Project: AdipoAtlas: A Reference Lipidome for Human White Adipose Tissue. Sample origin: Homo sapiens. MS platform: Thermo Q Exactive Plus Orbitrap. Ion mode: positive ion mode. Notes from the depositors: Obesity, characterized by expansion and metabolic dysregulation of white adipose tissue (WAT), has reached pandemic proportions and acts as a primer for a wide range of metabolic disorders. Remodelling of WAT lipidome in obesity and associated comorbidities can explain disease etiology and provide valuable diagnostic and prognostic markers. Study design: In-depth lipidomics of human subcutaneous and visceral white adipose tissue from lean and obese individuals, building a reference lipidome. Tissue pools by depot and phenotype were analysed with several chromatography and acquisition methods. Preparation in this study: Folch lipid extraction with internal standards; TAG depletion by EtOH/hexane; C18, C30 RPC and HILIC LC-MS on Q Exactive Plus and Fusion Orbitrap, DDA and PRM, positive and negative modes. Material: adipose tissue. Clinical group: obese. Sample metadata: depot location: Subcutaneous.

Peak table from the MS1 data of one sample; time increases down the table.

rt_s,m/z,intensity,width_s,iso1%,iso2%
380,933.572,5.4e5,5,79,-
380,844.581,5.0e5,5,85,-
380,1078.591,5.0e5,6,48,-
380,1171.842,4.4e5,5,80,-
380,239.978,3.8e5,13,-,-
380,184.073,3.7e5,5,-,-
380,851.570,3.7e5,3,109,-
380,546.009,3.2e5,9,-,-
380,872.065,3.0e5,4,-,-
380,788.050,2.9e5,5,-,-
380,974.574,2.8e5,4,94,-
380,534.972,2.8e5,3,-,-
380,423.769,2.4e5,10,-,-
380,1160.594,2.4e5,6,-,-
380,191.641,2.3e5,5,-,-
380,767.541,2.3e5,4,-,-
380,182.032,2.2e5,17,-,-
381,833.083,1.9e6,4,29,-
381,774.540,5.0e5,3,-,-
381,531.333,3.3e5,4,-,-
381,850.668,2.8e5,6,-,-
381,908.568,2.7e5,8,-,-
381,809.996,2.6e5,7,-,-
381,767.614,2.6e5,4,-,-
381,856.543,2.5e5,5,-,-
381,742.482,2.5e5,6,-,-
381,240.975,2.4e5,10,-,-
381,369.311,2.2e5,11,-,-
381,788.986,2.1e5,4,-,-
381,808.553,5.3e5,3,129,-
381,850.562,3.2e5,7,-,-
381,844.075,2.8e5,6,-,-
381,874.085,2.7e5,3,-,-
382,818.605,1.8e6,13,-,-
382,910.553,1.7e6,5,57,-
382,838.632,1.5e6,7,58,15
382,832.076,1.4e6,5,-,-
382,831.068,1.1e6,4,-,-
382,860.614,8.2e5,6,72,-
382,786.006,6.2e5,13,94,-
